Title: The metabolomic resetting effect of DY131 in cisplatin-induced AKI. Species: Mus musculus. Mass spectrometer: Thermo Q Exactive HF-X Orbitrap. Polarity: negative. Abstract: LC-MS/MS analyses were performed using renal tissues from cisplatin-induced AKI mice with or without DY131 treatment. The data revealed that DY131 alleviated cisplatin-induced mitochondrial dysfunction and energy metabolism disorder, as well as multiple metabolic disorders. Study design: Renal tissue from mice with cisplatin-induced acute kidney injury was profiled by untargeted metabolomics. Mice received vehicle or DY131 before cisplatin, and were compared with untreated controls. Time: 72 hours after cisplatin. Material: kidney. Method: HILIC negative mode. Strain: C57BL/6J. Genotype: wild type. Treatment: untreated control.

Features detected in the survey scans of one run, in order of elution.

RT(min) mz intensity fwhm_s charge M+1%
5.84 234.975 1.5e4 26 - -
5.85 170.045 7.2e3 8 - -
5.87 167.020 2.1e5 4 - -
5.87 255.109 3.3e4 5 - -
5.87 202.025 2.4e4 16 - -
5.87 160.910 2.3e4 27 - -
5.87 183.102 1.1e4 8 - -
5.88 174.991 7.0e4 29 - -
5.88 213.016 4.5e4 6 - -
5.88 144.065 4.5e4 26 - -
5.88 196.001 4.4e4 20 - -
5.88 419.064 3.2e4 7 - -
5.88 165.018 2.7e4 5 - -
5.88 220.007 2.1e4 15 - -
5.90 156.023 7.1e4 4 - -
5.90 143.070 5.1e4 24 - -
5.90 243.091 2.3e4 4 - -
5.90 207.063 1.4e4 9 - -
5.92 272.161 9.3e4 9 - -
5.92 149.044 5.8e4 4 - -
5.92 93.008 1.9e4 17 - -
5.93 205.082 1.1e5 4 - -
5.93 79.956 2.1e4 27 - -
5.93 105.959 1.5e4 26 - -
5.93 172.097 1.4e4 14 - -
5.93 108.044 1.4e4 10 - -
5.93 236.105 9.9e3 8 - -
5.95 191.055 5.2e4 8 - -
5.95 227.201 1.5e4 24 - -
5.96 207.050 3.8e4 6 - -
5.96 185.081 3.2e4 28 - -
5.98 165.040 2.8e4 7 - -
5.98 293.176 1.7e4 22 - -
5.98 234.024 1.0e4 4 - -
5.98 262.955 9.5e3 7 - -
6.00 163.023 1.8e5 9 - -
6.00 145.061 8.4e4 7 - -
6.00 240.098 4.2e4 7 - -
6.00 78.958 2.1e4 10 - -
6.00 264.040 1.2e4 6 - -
6.00 193.008 1.0e4 7 - -
6.01 199.035 5.9e4 4 - -
6.01 335.039 1.5e4 6 - -
6.01 219.006 1.2e4 10 - -
6.01 103.955 1.2e4 6 - -
6.04 280.060 7.5e4 8 - -
6.04 260.088 6.9e4 4 - -
6.04 157.122 5.6e4 7 - -
6.04 374.093 2.1e4 7 - -
6.06 294.029 2.3e5 8 1 10
6.06 187.096 8.1e4 8 - -
6.06 96.968 4.2e4 29 - -
6.09 429.125 3.3e4 4 - -
6.09 160.039 1.9e4 16 - -
6.11 537.665 9.1e4 5 - -
6.11 197.042 4.2e4 23 - -
6.11 282.251 3.4e4 29 - -
6.11 82.953 3.3e4 9 - -
6.11 156.029 3.0e4 7 - -
6.11 177.039 2.8e4 29 - -
6.11 139.025 2.4e4 19 - -
6.11 237.061 1.8e4 18 - -
6.12 514.672 1.3e5 4 - -
6.12 133.013 5.8e4 28 - -
6.12 165.018 5.4e4 9 - -
6.12 327.181 4.3e4 22 - -
6.12 315.080 4.1e4 9 - -
6.12 254.015 3.0e4 5 - -
6.14 281.107 2.0e5 3 - -
6.14 124.039 8.4e4 12 - -
6.17 112.998 1.0e5 65 - -
6.20 124.000 1.8e5 4 - -
6.21 302.121 1.6e5 3 - -
6.21 299.005 8.6e4 4 - -
6.23 172.957 2.2e5 3 - -
6.24 103.039 1.8e5 14 - -
6.26 74.024 1.9e5 4 - -
6.26 259.129 9.4e4 9 - -
6.26 158.042 5.0e4 5 - -
6.27 201.024 1.4e5 101 - -
6.27 114.055 6.4e4 23 - -
6.27 102.018 4.0e4 15 - -
6.27 280.236 2.6e4 5 - -
6.27 297.243 2.5e4 12 - -
6.29 203.028 2.0e5 12 - -
6.29 243.098 6.1e4 6 - -
6.29 157.122 6.0e4 7 - -
6.29 218.006 3.0e4 11 - -
6.29 284.267 2.2e4 25 - -
6.29 160.910 2.0e4 15 - -
6.31 340.067 2.3e4 4 - -
6.31 160.039 2.0e4 7 - -
6.32 116.070 1.3e5 36 - -
6.32 148.039 4.5e4 35 - -
6.32 100.003 3.0e4 27 - -
6.32 303.232 2.0e4 7 - -
6.32 514.671 1.6e4 9 - -
6.34 173.092 1.1e5 8 - -
6.34 286.060 5.9e4 5 - -
6.34 146.023 3.2e4 11 - -
